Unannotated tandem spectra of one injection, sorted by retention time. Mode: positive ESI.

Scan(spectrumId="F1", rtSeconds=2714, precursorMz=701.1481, masses=np.array([657.1218, 656.1207, 655.1266, 636.1489, 635.1513, 634.1497, 633.1470, 543.1140, 542.1266, 541.1163, 468.1064, 467.0997, 362.9225, 359.0599, 339.2855, 285.0405, 226.9509, 213.0188, 212.0177, 211.0182, 184.0728, 136.9981]), heights=np.array([108, 140, 147, 117, 252, 367, 850, 117, 138, 216, 123, 164, 186, 104, 117, 166, 550, 196, 119, 449, 999, 138]))

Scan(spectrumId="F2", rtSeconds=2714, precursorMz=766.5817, masses=np.array([728.5171, 711.4897, 710.5318, 709.4916, 708.4987, 707.4987, 706.4841, 635.1585, 634.1496, 633.1517, 627.5332, 584.5120, 583.5031, 430.9144, 362.9274, 226.9502, 195.0035, 185.0753, 184.0717, 164.0075, 158.9720, 146.9820]), heights=np.array([80, 54, 59, 104, 88, 275, 55, 97, 68, 300, 64, 54, 54, 123, 204, 225, 120, 68, 999, 205, 80, 381]))

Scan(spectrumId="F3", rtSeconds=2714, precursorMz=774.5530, masses=np.array([731.5020, 728.4440, 639.1205, 637.5483, 636.1451, 634.1442, 633.5640, 633.5073, 463.2192, 430.9140, 387.2917, 385.2696, 362.9267, 361.2714, 307.2978, 226.9514, 185.0746, 184.0727, 164.0080, 146.9823, 145.9983, 120.9643]), heights=np.array([119, 48, 53, 55, 55, 48, 83, 67, 48, 48, 77, 49, 145, 75, 59, 221, 94, 999, 365, 85, 46, 96]))

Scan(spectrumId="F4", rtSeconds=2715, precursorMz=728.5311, masses=np.array([728.5205, 726.5721, 685.4357, 671.4503, 670.4543, 669.4449, 546.4553, 545.4537, 542.4910, 524.4747, 523.4700, 450.3015, 430.9125, 392.2902, 362.9284, 340.2899, 339.2895, 185.0731, 184.0727, 158.9624, 147.9856, 146.9818]), heights=np.array([529, 57, 54, 58, 197, 502, 170, 335, 54, 113, 259, 60, 67, 71, 46, 65, 107, 46, 779, 92, 42, 999]))

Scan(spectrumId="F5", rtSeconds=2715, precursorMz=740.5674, masses=np.array([740.5579, 738.5271, 736.5306, 728.5173, 695.4771, 683.4886, 682.4871, 681.4809, 633.1702, 601.5118, 598.4948, 597.4771, 557.4910, 536.5085, 535.5108, 430.9183, 226.9534, 185.0758, 184.0729, 169.1988, 164.0066, 146.9808]), heights=np.array([414, 58, 52, 46, 46, 52, 224, 558, 71, 56, 43, 89, 137, 99, 180, 98, 88, 92, 999, 65, 46, 261]))

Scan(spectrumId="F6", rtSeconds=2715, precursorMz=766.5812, masses=np.array([766.5708, 764.5687, 708.5015, 707.4997, 656.1341, 634.1519, 633.1491, 583.5086, 563.5324, 562.5270, 561.5248, 430.9128, 362.9301, 294.9396, 226.9517, 195.0040, 185.0832, 184.0738, 164.0080, 158.9611, 146.9822, 120.9653]), heights=np.array([245, 87, 113, 394, 67, 178, 291, 67, 79, 160, 158, 101, 172, 71, 374, 301, 69, 999, 320, 71, 245, 123]))

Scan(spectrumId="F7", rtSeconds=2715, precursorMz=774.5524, masses=np.array([774.5472, 771.5740, 731.5048, 637.1525, 635.1452, 633.5258, 431.9189, 430.9101, 414.2782, 390.2776, 387.2878, 385.2673, 362.9281, 361.2689, 226.9521, 195.0110, 185.0772, 184.0730, 164.0082, 146.9800, 145.9973, 120.9640]), heights=np.array([132, 55, 37, 56, 56, 53, 45, 45, 56, 43, 75, 63, 72, 48, 104, 60, 117, 999, 286, 74, 67, 88]))

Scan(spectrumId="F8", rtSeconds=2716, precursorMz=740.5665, masses=np.array([740.5562, 736.5973, 736.5369, 684.4900, 683.4839, 682.4881, 681.4855, 633.1543, 604.6666, 603.5280, 559.4970, 557.4952, 536.5095, 535.5070, 506.3454, 362.9229, 227.2053, 226.9523, 185.0778, 184.0737, 164.0103, 146.9816]), heights=np.array([555, 45, 53, 45, 86, 297, 507, 86, 41, 41, 46, 181, 89, 179, 41, 88, 41, 53, 70, 999, 75, 313]))

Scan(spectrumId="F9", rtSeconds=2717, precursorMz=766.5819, masses=np.array([728.5159, 723.4897, 709.5081, 708.5016, 707.4937, 635.1612, 634.1537, 633.1520, 627.5287, 625.5234, 583.5036, 561.5193, 430.9124, 362.9253, 294.9426, 226.9505, 195.0030, 184.0732, 164.0076, 158.9670, 146.9830, 120.9689]), heights=np.array([66, 64, 96, 162, 267, 109, 254, 359, 60, 84, 105, 111, 191, 168, 72, 384, 367, 999, 287, 92, 199, 86]))

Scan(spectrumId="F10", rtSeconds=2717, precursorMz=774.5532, masses=np.array([771.5705, 770.5817, 740.5650, 732.5127, 731.4899, 635.1545, 633.5275, 611.5350, 463.2068, 430.9285, 387.2947, 385.2751, 362.9266, 361.2748, 294.9374, 226.9506, 185.0737, 184.0735, 164.0082, 158.9632, 146.9811, 120.9675]), heights=np.array([57, 56, 49, 49, 112, 56, 43, 43, 51, 43, 61, 47, 185, 85, 86, 125, 181, 999, 267, 69, 104, 84]))

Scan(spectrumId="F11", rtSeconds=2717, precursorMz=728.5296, masses=np.array([728.5204, 671.4533, 670.4463, 669.4501, 667.4962, 665.5700, 547.4603, 546.4585, 545.4548, 524.4781, 523.4728, 500.3079, 392.2951, 362.9289, 340.2938, 339.2874, 279.2725, 226.9532, 185.0828, 184.0728, 147.9899, 146.9818]), heights=np.array([485, 75, 242, 571, 45, 39, 45, 230, 447, 98, 209, 49, 39, 50, 39, 44, 45, 66, 58, 999, 74, 880]))

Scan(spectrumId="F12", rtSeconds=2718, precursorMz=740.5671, masses=np.array([740.5564, 738.5012, 695.4973, 683.4903, 682.4868, 681.4832, 675.6249, 601.5217, 558.4913, 557.4946, 535.5067, 445.1122, 362.9327, 265.9615, 226.9509, 195.0090, 193.0007, 185.0770, 184.0740, 164.0061, 146.9815, 125.0047]), heights=np.array([796, 88, 70, 145, 539, 869, 60, 130, 58, 120, 220, 85, 93, 58, 153, 140, 60, 73, 999, 123, 491, 58]))

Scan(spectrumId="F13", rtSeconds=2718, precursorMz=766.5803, masses=np.array([728.5222, 711.5084, 708.5042, 707.5013, 635.1449, 634.1481, 633.1489, 625.5280, 597.4861, 561.5284, 430.9174, 362.9275, 226.9496, 195.0031, 185.0803, 184.0736, 164.9893, 164.0085, 158.9622, 149.1304, 146.9826, 125.0028]), heights=np.array([65, 78, 159, 241, 76, 176, 191, 63, 54, 72, 104, 215, 298, 119, 93, 999, 63, 278, 63, 54, 211, 52]))

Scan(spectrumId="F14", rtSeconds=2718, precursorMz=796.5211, masses=np.array([794.6125, 793.5914, 792.5889, 737.5499, 736.5440, 735.5245, 734.5030, 729.5278, 728.5270, 669.4540, 659.5262, 611.4963, 589.5295, 588.5305, 545.4573, 430.9156, 226.9499, 185.0763, 184.0731, 164.0082, 147.9842, 146.9823]), heights=np.array([106, 138, 60, 73, 84, 105, 69, 220, 431, 108, 63, 77, 77, 60, 69, 63, 67, 62, 999, 80, 67, 189]))

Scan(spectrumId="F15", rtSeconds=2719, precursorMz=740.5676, masses=np.array([737.5496, 684.4788, 682.4873, 682.1130, 681.4839, 679.4672, 634.1850, 603.5441, 558.5027, 537.5143, 535.5089, 365.1363, 362.9338, 237.2233, 226.9465, 194.9960, 185.0770, 184.0730, 164.0105, 146.9809, 132.9056, 120.9652]), heights=np.array([67, 52, 297, 46, 708, 63, 48, 63, 57, 57, 176, 48, 54, 73, 115, 59, 103, 999, 123, 279, 44, 69]))

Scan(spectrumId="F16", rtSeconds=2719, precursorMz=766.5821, masses=np.array([730.5270, 728.5035, 711.4892, 709.5056, 708.4988, 707.4940, 635.1501, 634.1531, 633.1467, 626.5247, 583.5009, 561.5170, 498.9050, 430.9141, 362.9245, 294.9396, 226.9507, 195.0029, 185.0740, 184.0735, 164.0068, 146.9832]), heights=np.array([57, 48, 54, 65, 160, 209, 49, 83, 186, 48, 157, 96, 51, 90, 165, 75, 412, 103, 51, 999, 184, 87]))

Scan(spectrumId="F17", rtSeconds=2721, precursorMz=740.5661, masses=np.array([740.5555, 737.5240, 683.4904, 682.4869, 681.4838, 603.5349, 598.4809, 557.4893, 537.5104, 536.5101, 535.5092, 464.3434, 430.9100, 362.9232, 263.2779, 226.9510, 195.0064, 185.0753, 184.0742, 176.1926, 164.0091, 146.9810]), heights=np.array([423, 49, 67, 258, 623, 152, 51, 163, 56, 107, 240, 69, 51, 52, 47, 67, 82, 54, 999, 47, 114, 254]))

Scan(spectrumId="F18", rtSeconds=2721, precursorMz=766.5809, masses=np.array([766.5765, 709.5176, 708.4990, 707.4921, 705.4703, 669.4454, 635.1402, 634.1495, 633.1520, 584.5156, 561.5136, 498.9043, 430.9118, 362.9253, 294.9366, 226.9541, 195.0045, 185.0759, 184.0728, 164.0079, 146.9812, 120.9646]), heights=np.array([296, 99, 173, 282, 101, 72, 97, 123, 319, 68, 97, 90, 111, 146, 70, 349, 203, 113, 999, 257, 197, 70]))

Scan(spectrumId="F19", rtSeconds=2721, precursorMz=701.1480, masses=np.array([657.1281, 656.1281, 655.1350, 636.1555, 636.1418, 635.1465, 634.1514, 633.1497, 542.1226, 541.1219, 469.0898, 468.1041, 467.1016, 364.2669, 362.9281, 339.2875, 285.0379, 227.9510, 226.9502, 211.0195, 184.0734, 158.9588]), heights=np.array([175, 135, 249, 122, 137, 653, 361, 739, 129, 389, 99, 103, 323, 82, 196, 108, 169, 106, 999, 471, 783, 87]))

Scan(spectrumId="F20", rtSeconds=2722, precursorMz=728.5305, masses=np.array([728.5204, 685.4285, 672.4749, 671.4657, 670.4495, 669.4493, 666.4724, 547.4505, 546.4594, 545.4521, 524.4692, 523.4730, 472.2802, 441.2382, 413.2084, 340.2903, 339.2899, 226.9507, 185.0746, 184.0739, 164.9893, 146.9810]), heights=np.array([470, 47, 46, 54, 97, 490, 49, 41, 174, 383, 78, 170, 36, 50, 74, 66, 94, 44, 46, 611, 37, 999]))

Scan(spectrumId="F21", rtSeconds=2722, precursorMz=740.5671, masses=np.array([738.5028, 683.4882, 682.4832, 681.4811, 603.5262, 597.4811, 558.4875, 557.4862, 536.5115, 535.5081, 306.2795, 294.9444, 279.2679, 265.9645, 226.9538, 195.0068, 185.0746, 184.0730, 164.0096, 162.9502, 146.9807, 104.1029]), heights=np.array([63, 75, 321, 476, 75, 47, 68, 123, 58, 142, 40, 40, 40, 38, 146, 93, 95, 999, 123, 40, 190, 40]))

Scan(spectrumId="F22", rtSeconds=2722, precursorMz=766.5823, masses=np.array([766.5721, 740.5646, 709.5052, 708.4873, 707.4974, 634.1489, 633.1497, 585.5028, 583.5136, 562.5228, 561.5198, 439.2344, 430.9119, 362.9272, 226.9502, 195.0030, 185.0798, 184.0730, 164.0094, 146.9808, 120.9654, 104.1070]), heights=np.array([259, 47, 109, 80, 267, 205, 183, 82, 57, 47, 77, 46, 51, 109, 333, 210, 54, 999, 199, 109, 60, 49]))

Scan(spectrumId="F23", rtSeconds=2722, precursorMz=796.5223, masses=np.array([794.6023, 794.5559, 793.5920, 792.5864, 757.5159, 736.5472, 735.4978, 734.5201, 733.5289, 730.5496, 729.5181, 728.5212, 670.4544, 669.4456, 659.5152, 571.4653, 362.9202, 226.9484, 185.0740, 184.0737, 164.0098, 146.9814]), heights=np.array([124, 146, 74, 81, 76, 142, 92, 69, 63, 76, 182, 471, 76, 132, 60, 56, 56, 103, 76, 999, 70, 231]))

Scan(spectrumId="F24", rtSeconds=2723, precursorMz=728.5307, masses=np.array([682.4874, 671.4673, 670.4520, 669.4456, 666.4919, 547.4642, 546.4573, 545.4528, 542.4827, 524.4805, 523.4731, 500.3156, 450.3011, 413.1995, 340.2852, 339.2875, 226.9525, 185.0730, 184.0736, 148.9848, 146.9815, 124.9969]), heights=np.array([39, 118, 197, 492, 49, 61, 266, 272, 85, 97, 196, 49, 66, 68, 58, 124, 77, 53, 822, 54, 999, 36]))

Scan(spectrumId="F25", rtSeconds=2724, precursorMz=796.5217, masses=np.array([794.6149, 794.5717, 793.5863, 792.5821, 737.5295, 730.5372, 729.5281, 728.5220, 671.4509, 670.4603, 669.4439, 588.5275, 587.5448, 545.4656, 430.9167, 362.9316, 226.9508, 184.0736, 164.0116, 146.9816, 145.9999, 95.0878]), heights=np.array([130, 75, 151, 170, 65, 82, 347, 450, 72, 63, 93, 75, 70, 68, 140, 91, 172, 999, 182, 331, 77, 68]))

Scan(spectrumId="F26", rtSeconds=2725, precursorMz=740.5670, masses=np.array([738.4975, 685.4228, 683.4859, 682.4879, 681.4839, 679.4651, 635.1612, 603.5327, 601.5161, 558.4863, 557.4925, 536.5043, 535.5077, 337.2765, 226.9521, 195.0011, 185.0793, 184.0732, 164.0086, 146.9821, 125.0003, 113.1351]), heights=np.array([44, 44, 80, 271, 436, 50, 55, 53, 49, 58, 86, 52, 222, 64, 52, 82, 56, 999, 47, 159, 44, 44]))

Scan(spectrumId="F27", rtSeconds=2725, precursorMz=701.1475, masses=np.array([656.1321, 655.1317, 636.1558, 635.1472, 634.1519, 633.1503, 542.1192, 541.1216, 470.1045, 469.0982, 468.1041, 467.1019, 434.0622, 430.9109, 362.9240, 339.2872, 285.0385, 226.9512, 212.0206, 211.0198, 184.0731, 137.0001]), heights=np.array([214, 315, 165, 304, 608, 993, 124, 229, 88, 120, 143, 342, 75, 122, 193, 88, 111, 847, 118, 681, 999, 100]))

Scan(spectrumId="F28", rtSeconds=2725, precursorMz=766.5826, masses=np.array([766.5715, 725.4993, 711.4799, 709.5167, 708.5164, 707.5002, 635.1617, 634.1547, 633.1501, 583.5051, 562.5326, 561.5240, 430.9145, 362.9275, 294.9424, 226.9512, 195.0014, 185.0749, 184.0736, 164.0093, 146.9822, 120.9670]), heights=np.array([180, 38, 55, 51, 85, 223, 67, 87, 259, 84, 62, 75, 80, 101, 36, 156, 116, 37, 999, 202, 107, 57]))

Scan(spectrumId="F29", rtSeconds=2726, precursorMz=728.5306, masses=np.array([728.5234, 671.4540, 670.4545, 669.4478, 667.4567, 666.4831, 547.4580, 546.4605, 545.4525, 524.4769, 523.4656, 461.9971, 340.2903, 339.2916, 226.9500, 185.0744, 184.0728, 147.9858, 146.9821, 136.0875, 97.1045, 78.9847]), heights=np.array([533, 102, 258, 663, 47, 58, 82, 267, 346, 143, 243, 47, 53, 166, 121, 50, 843, 63, 999, 42, 42, 47]))

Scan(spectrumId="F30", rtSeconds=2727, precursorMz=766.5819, masses=np.array([766.5740, 740.5672, 709.5026, 708.5090, 707.5005, 681.4855, 635.1516, 634.1532, 633.1503, 627.5228, 583.5098, 561.5308, 430.9207, 362.9317, 227.9518, 226.9515, 195.0051, 185.0767, 184.0735, 165.0098, 164.0079, 146.9807]), heights=np.array([271, 52, 65, 145, 236, 68, 134, 186, 369, 52, 70, 126, 61, 183, 53, 171, 189, 60, 999, 55, 215, 210]))

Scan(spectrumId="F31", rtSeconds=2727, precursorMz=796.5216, masses=np.array([796.5205, 794.6045, 793.5921, 792.5784, 735.5285, 735.4752, 734.5176, 733.5212, 730.5295, 729.5247, 728.5214, 669.4449, 611.4963, 545.4464, 226.9513, 185.0724, 184.0737, 167.9778, 164.0083, 146.9826, 120.9653, 109.0988]), heights=np.array([159, 93, 131, 108, 125, 99, 186, 76, 127, 165, 525, 97, 104, 91, 97, 95, 999, 106, 99, 161, 89, 91]))

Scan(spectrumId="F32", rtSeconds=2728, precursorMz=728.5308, masses=np.array([728.5233, 726.5477, 725.5571, 671.4617, 670.4493, 669.4481, 547.4601, 546.4605, 545.4553, 524.4786, 523.4736, 441.2443, 361.2777, 340.2952, 339.2873, 184.0734, 164.9919, 148.9854, 146.9819]), heights=np.array([409, 42, 33, 60, 153, 283, 44, 106, 241, 44, 135, 30, 32, 47, 65, 525, 40, 30, 999]))

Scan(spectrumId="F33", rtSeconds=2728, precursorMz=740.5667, masses=np.array([740.5596, 728.5079, 684.5101, 683.4813, 682.4843, 681.4850, 633.1520, 603.5302, 601.5117, 559.5065, 558.4902, 557.4824, 536.5093, 535.5153, 226.9555, 194.9987, 185.0776, 184.0737, 164.0061, 146.9814, 124.9996, 120.9664]), heights=np.array([337, 50, 52, 143, 350, 626, 45, 78, 64, 46, 78, 50, 96, 105, 139, 46, 62, 999, 64, 205, 55, 71]))

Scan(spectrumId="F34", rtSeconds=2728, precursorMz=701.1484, masses=np.array([657.1232, 656.1360, 655.1307, 636.1459, 635.1525, 634.1509, 633.1512, 543.1213, 541.1203, 469.1024, 468.1007, 467.1017, 362.9263, 359.0585, 339.2877, 337.2690, 285.0370, 226.9520, 212.0206, 211.0198, 184.0735, 158.9648]), heights=np.array([129, 102, 241, 133, 405, 656, 899, 125, 247, 98, 208, 400, 274, 147, 104, 98, 165, 715, 129, 547, 999, 137]))

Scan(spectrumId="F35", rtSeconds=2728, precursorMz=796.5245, masses=np.array([796.5242, 794.5883, 793.5922, 792.5877, 757.5128, 736.4990, 735.5256, 734.5193, 733.5201, 730.5317, 729.5266, 728.5199, 670.4449, 669.4423, 610.5309, 545.4532, 226.9534, 185.0744, 184.0735, 164.0080, 146.9823, 124.9958]), heights=np.array([129, 169, 105, 70, 91, 65, 68, 95, 105, 100, 217, 322, 78, 85, 73, 65, 121, 60, 999, 63, 126, 70]))

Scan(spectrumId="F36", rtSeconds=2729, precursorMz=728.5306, masses=np.array([728.5201, 725.5629, 695.1899, 671.4475, 670.4486, 669.4474, 666.4759, 547.4620, 546.4554, 545.5415, 545.4538, 524.4647, 523.4722, 472.2802, 441.2442, 340.2918, 339.2892, 226.9564, 184.0735, 148.9882, 147.9859, 146.9817]), heights=np.array([430, 50, 34, 50, 139, 377, 37, 41, 135, 36, 447, 60, 184, 57, 42, 63, 139, 67, 852, 43, 42, 999]))

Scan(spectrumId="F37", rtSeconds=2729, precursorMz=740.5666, masses=np.array([740.5561, 728.5250, 683.4808, 682.4905, 681.4852, 633.1313, 603.5364, 601.5135, 558.4839, 535.5110, 437.2863, 265.9651, 226.9526, 226.2710, 200.9526, 194.9979, 185.0754, 184.0733, 146.9823, 146.8930, 135.1174, 113.1329]), heights=np.array([245, 44, 65, 227, 430, 56, 78, 48, 67, 165, 38, 49, 62, 33, 34, 60, 63, 999, 130, 41, 33, 33]))

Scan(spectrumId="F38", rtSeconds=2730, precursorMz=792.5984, masses=np.array([792.5868, 790.5709, 790.5261, 753.5948, 735.5298, 734.5211, 733.5153, 732.5105, 731.5004, 729.5318, 728.5201, 725.5543, 669.4597, 655.1349, 611.5042, 609.5182, 587.5450, 362.9224, 211.0177, 185.0754, 184.0731, 146.9828]), heights=np.array([506, 79, 120, 82, 101, 164, 356, 88, 134, 216, 747, 110, 129, 104, 88, 90, 123, 150, 107, 137, 999, 312]))

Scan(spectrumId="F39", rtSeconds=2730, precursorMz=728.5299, masses=np.array([728.5250, 671.4388, 670.4525, 669.4470, 665.5667, 584.5134, 547.4579, 546.4570, 545.4543, 524.4728, 523.4700, 472.2792, 441.2277, 413.2084, 340.2991, 339.2929, 307.2960, 226.9526, 185.0766, 184.0736, 147.9873, 146.9819]), heights=np.array([543, 62, 138, 390, 35, 35, 91, 144, 378, 131, 195, 61, 42, 58, 35, 77, 46, 104, 42, 699, 39, 999]))

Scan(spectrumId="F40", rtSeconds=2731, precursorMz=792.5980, masses=np.array([792.5888, 790.5739, 736.5178, 735.5245, 734.5099, 733.5106, 732.4826, 731.4998, 729.5274, 728.5196, 669.4399, 656.5170, 587.5438, 545.4553, 362.9331, 227.0341, 226.9564, 185.0771, 184.0744, 168.0473, 164.0059, 146.9815]), heights=np.array([519, 163, 202, 310, 278, 637, 88, 366, 290, 490, 134, 91, 131, 101, 91, 85, 140, 199, 999, 91, 150, 467]))

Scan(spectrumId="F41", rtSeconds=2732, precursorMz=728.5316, masses=np.array([728.5215, 670.4473, 669.4481, 667.4936, 666.4948, 666.4674, 547.4703, 546.4567, 545.4566, 525.4692, 524.4784, 523.4721, 478.3446, 450.2965, 413.2020, 340.2944, 339.2878, 226.9528, 184.0738, 164.0085, 147.9847, 146.9813]), heights=np.array([446, 190, 432, 54, 40, 43, 60, 235, 378, 55, 60, 212, 47, 36, 41, 87, 116, 94, 755, 40, 40, 999]))

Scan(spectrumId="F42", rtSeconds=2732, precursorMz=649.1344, masses=np.array([647.5648, 647.4629, 645.6002, 378.9024, 362.9174, 294.9424, 277.1832, 270.9855, 264.2790, 242.9287, 232.7616, 226.9515, 211.0273, 198.0546, 185.1144, 158.9626]), heights=np.array([49, 999, 80, 87, 84, 87, 95, 95, 87, 65, 80, 156, 80, 95, 76, 201]))

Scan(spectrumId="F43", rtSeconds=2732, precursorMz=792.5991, masses=np.array([792.5909, 790.5626, 737.5550, 736.5370, 735.5319, 734.5161, 733.5204, 731.4958, 729.5165, 728.5222, 725.5760, 669.4509, 588.5278, 587.5477, 362.9352, 226.9483, 186.0732, 185.0806, 184.0728, 164.0082, 158.9691, 146.9808]), heights=np.array([469, 174, 74, 72, 111, 72, 400, 211, 87, 363, 98, 159, 74, 163, 126, 130, 72, 104, 999, 232, 104, 261]))

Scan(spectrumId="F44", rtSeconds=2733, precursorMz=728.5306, masses=np.array([725.5784, 671.4491, 670.4527, 669.4457, 667.4739, 666.4832, 547.4551, 546.4547, 545.4537, 525.4892, 524.4684, 523.4721, 414.2187, 392.2859, 362.9240, 340.2903, 339.2877, 226.9526, 185.0762, 184.0728, 164.9960, 146.9814]), heights=np.array([32, 32, 169, 442, 39, 48, 49, 182, 466, 33, 94, 187, 31, 35, 36, 43, 188, 56, 40, 521, 40, 999]))

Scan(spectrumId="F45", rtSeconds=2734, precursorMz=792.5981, masses=np.array([792.5871, 790.5646, 766.5645, 763.3677, 736.5451, 735.5231, 734.5188, 733.5158, 732.5106, 731.5178, 729.5258, 728.5178, 669.4453, 609.5231, 587.5500, 430.9164, 226.9523, 226.7914, 185.0753, 184.0734, 146.9811, 111.1181]), heights=np.array([717, 114, 61, 61, 63, 156, 165, 575, 61, 82, 210, 342, 107, 102, 121, 84, 114, 58, 109, 999, 314, 75]))

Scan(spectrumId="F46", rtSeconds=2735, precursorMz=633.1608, masses=np.array([357.0764, 226.9509, 158.9638]), heights=np.array([88, 999, 146]))

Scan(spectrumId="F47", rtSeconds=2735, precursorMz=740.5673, masses=np.array([740.5599, 695.4511, 683.4879, 682.4779, 681.4829, 603.5332, 599.5036, 557.4920, 536.5157, 535.5071, 523.4667, 362.9286, 310.9221, 306.2929, 294.9396, 242.9166, 226.9504, 194.9995, 185.0765, 184.0734, 158.9645, 146.9826]), heights=np.array([320, 68, 74, 243, 717, 83, 48, 47, 70, 207, 53, 48, 41, 45, 44, 62, 91, 65, 83, 999, 50, 252]))

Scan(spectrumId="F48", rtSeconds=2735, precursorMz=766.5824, masses=np.array([766.5721, 764.5391, 710.4995, 709.5159, 708.4960, 707.4960, 633.1551, 625.5286, 583.4984, 565.5126, 562.5275, 561.5144, 430.9198, 362.9276, 226.9509, 195.0022, 185.0772, 184.0728, 182.0199, 164.0102, 146.9810, 120.9643]), heights=np.array([183, 44, 41, 69, 115, 241, 44, 59, 57, 40, 75, 82, 61, 128, 233, 111, 68, 999, 49, 139, 95, 43]))

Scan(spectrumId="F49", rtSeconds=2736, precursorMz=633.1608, masses=np.array([631.4432, 624.7960, 616.3516, 601.3259, 500.2560, 495.4606, 485.1199, 431.0970, 430.9111, 362.9290, 356.0755, 344.0166, 304.0840, 301.0586, 294.9369, 239.1532, 227.9455, 226.9512, 225.0552, 193.2491, 158.9634, 125.0201]), heights=np.array([47, 64, 50, 54, 50, 50, 54, 47, 47, 128, 47, 50, 45, 50, 54, 50, 52, 999, 97, 64, 204, 47]))

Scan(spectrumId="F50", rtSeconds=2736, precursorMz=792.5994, masses=np.array([790.5687, 775.5779, 736.5352, 736.4982, 735.5381, 734.5177, 733.5143, 731.4976, 728.5230, 669.4401, 609.5213, 589.5624, 588.5527, 587.5433, 430.9061, 226.9500, 185.0752, 184.0735, 164.0084, 163.1480, 147.9889, 146.9811]), heights=np.array([149, 125, 149, 122, 211, 315, 547, 110, 553, 208, 134, 122, 128, 229, 104, 146, 113, 731, 125, 104, 92, 999]))

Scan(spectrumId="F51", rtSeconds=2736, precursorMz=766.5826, masses=np.array([766.5785, 728.5239, 711.5147, 708.4983, 707.4986, 633.1491, 627.5340, 603.5266, 587.5012, 583.5087, 562.5302, 561.5201, 430.9178, 362.9247, 294.9398, 226.9520, 195.0045, 184.0728, 164.0076, 146.9823]), heights=np.array([242, 37, 31, 103, 266, 34, 30, 31, 38, 65, 40, 72, 106, 76, 34, 96, 104, 999, 117, 329]))

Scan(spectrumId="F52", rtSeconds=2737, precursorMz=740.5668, masses=np.array([740.5563, 728.5419, 683.4922, 682.4835, 681.4852, 603.5316, 559.5109, 558.4968, 557.4852, 536.5062, 535.5012, 523.4826, 306.2911, 263.2327, 226.9499, 195.0009, 185.0767, 184.0734, 164.0105, 146.9823]), heights=np.array([377, 47, 59, 276, 317, 52, 31, 31, 61, 61, 91, 33, 33, 31, 73, 40, 64, 999, 106, 145]))

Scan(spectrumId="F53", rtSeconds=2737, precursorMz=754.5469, masses=np.array([754.5403, 728.5216, 711.3774, 697.4710, 696.4728, 695.4645, 612.5374, 573.4800, 572.4691, 571.4713, 549.4823, 392.2937, 363.2805, 362.2766, 361.2727, 307.3020, 226.9501, 203.1812, 184.0731, 164.9932, 164.0082, 146.9819]), heights=np.array([360, 106, 115, 403, 153, 391, 104, 184, 108, 316, 184, 254, 111, 250, 707, 160, 111, 137, 382, 111, 151, 999]))

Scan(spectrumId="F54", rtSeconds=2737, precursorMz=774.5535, masses=np.array([774.5466, 772.6122, 771.5927, 731.5006, 587.5356, 430.9157, 392.2873, 387.2893, 386.2738, 362.9280, 361.2729, 294.9406, 226.9518, 195.0015, 185.0751, 184.0729, 164.0076, 158.9650, 146.9817, 145.9977, 124.9988, 109.1029]), heights=np.array([68, 39, 50, 89, 35, 43, 32, 76, 32, 55, 32, 40, 114, 49, 146, 999, 198, 32, 44, 33, 34, 32]))

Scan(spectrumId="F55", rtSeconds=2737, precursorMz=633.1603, masses=np.array([631.4703, 630.0595, 616.5044, 568.9671, 527.9177, 405.2946, 363.0534, 362.9248, 362.2318, 357.0702, 301.2097, 295.0275, 294.9392, 249.2593, 227.9589, 226.9511, 200.7918, 198.1355, 188.9561, 158.9640, 146.9829, 90.9754]), heights=np.array([71, 42, 42, 36, 40, 35, 40, 169, 35, 56, 35, 40, 35, 38, 75, 999, 40, 38, 36, 135, 71, 44]))

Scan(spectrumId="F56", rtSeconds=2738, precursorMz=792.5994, masses=np.array([792.5895, 790.5784, 737.5349, 735.5262, 734.5159, 733.5135, 732.5032, 731.5058, 729.5204, 728.5214, 612.4927, 610.5178, 609.5171, 589.5449, 588.5378, 587.5439, 294.9401, 226.9505, 198.9715, 185.0771, 184.0739, 146.9817]), heights=np.array([806, 183, 162, 198, 587, 999, 193, 173, 209, 476, 88, 113, 142, 121, 116, 149, 100, 131, 134, 95, 850, 598]))

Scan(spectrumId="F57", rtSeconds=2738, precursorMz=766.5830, masses=np.array([766.5719, 740.5399, 729.5337, 711.5162, 709.4980, 708.5052, 707.4969, 626.5235, 584.5059, 583.4983, 562.5235, 561.5186, 545.4608, 430.9137, 362.9246, 294.9459, 226.9517, 195.0024, 185.0759, 184.0723, 164.0076, 146.9812]), heights=np.array([292, 42, 40, 63, 54, 154, 238, 43, 49, 68, 62, 67, 35, 94, 110, 42, 138, 218, 50, 999, 113, 208]))

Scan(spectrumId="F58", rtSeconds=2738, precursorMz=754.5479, masses=np.array([752.5484, 740.5446, 697.4744, 696.4679, 695.4614, 694.5052, 669.4433, 611.5436, 574.4958, 573.4799, 571.4677, 551.5008, 393.3020, 392.2899, 362.2779, 361.2744, 307.3023, 184.0976, 184.0727, 164.0066, 146.9811, 121.1027]), heights=np.array([154, 169, 195, 341, 210, 160, 169, 218, 149, 303, 323, 146, 146, 318, 215, 882, 143, 149, 367, 315, 999, 125]))

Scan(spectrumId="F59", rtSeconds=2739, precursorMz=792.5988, masses=np.array([790.5508, 738.5434, 737.5353, 735.5267, 734.5223, 733.5132, 732.4943, 731.4922, 729.5225, 728.5179, 725.5311, 669.4478, 666.4820, 610.5190, 609.5178, 588.5329, 587.5365, 491.3751, 489.3016, 185.0767, 184.0732, 146.9808]), heights=np.array([93, 90, 82, 211, 371, 803, 167, 121, 75, 471, 75, 124, 90, 106, 221, 155, 234, 80, 72, 77, 999, 355]))

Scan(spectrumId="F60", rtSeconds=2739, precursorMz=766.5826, masses=np.array([728.5184, 711.4951, 708.5005, 707.4963, 705.4850, 681.4712, 626.5169, 625.5203, 584.5115, 583.5102, 561.5240, 498.9202, 430.9175, 362.9235, 226.9511, 195.0038, 185.0746, 184.0734, 164.0089, 146.9806, 120.9644]), heights=np.array([37, 34, 151, 306, 32, 31, 36, 46, 55, 77, 78, 41, 56, 62, 206, 145, 97, 999, 86, 211, 32]))

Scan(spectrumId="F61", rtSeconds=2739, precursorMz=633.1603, masses=np.array([631.1794, 515.4842, 489.3148, 403.2477, 362.9213, 337.1114, 294.9380, 286.9828, 250.1860, 226.9515, 207.0974, 175.1488, 159.9664, 158.9626, 125.0956]), heights=np.array([44, 34, 37, 35, 74, 39, 42, 35, 34, 999, 37, 35, 50, 195, 37]))

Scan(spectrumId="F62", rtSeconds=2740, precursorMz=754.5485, masses=np.array([754.5372, 698.4814, 697.4785, 696.4647, 695.4571, 614.5542, 611.5490, 573.4880, 572.4755, 571.4666, 549.4877, 393.2983, 392.2941, 389.3051, 363.2799, 362.2769, 361.2726, 294.3106, 226.9512, 184.0731, 146.9829, 123.1178]), heights=np.array([689, 155, 174, 287, 284, 139, 121, 150, 126, 213, 129, 121, 268, 163, 137, 360, 999, 137, 218, 292, 928, 116]))

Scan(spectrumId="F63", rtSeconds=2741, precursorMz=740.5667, masses=np.array([740.5591, 696.4620, 683.4951, 682.4865, 681.4795, 655.4520, 603.5321, 601.5082, 597.4705, 558.4925, 557.4823, 536.5219, 535.5076, 362.9252, 267.2686, 265.9596, 226.9509, 184.1174, 184.0736, 183.2175, 164.0077, 146.9825]), heights=np.array([482, 38, 47, 307, 525, 38, 56, 41, 38, 114, 84, 47, 148, 42, 38, 58, 122, 65, 999, 39, 147, 300]))

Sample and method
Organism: Homo sapiens
Acquired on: maXis
Material: sputum
Clinical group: cystic fibrosis
Method: maXis instrument, HPLC
Title: CF sputum HPLC CF v non-CF maxis
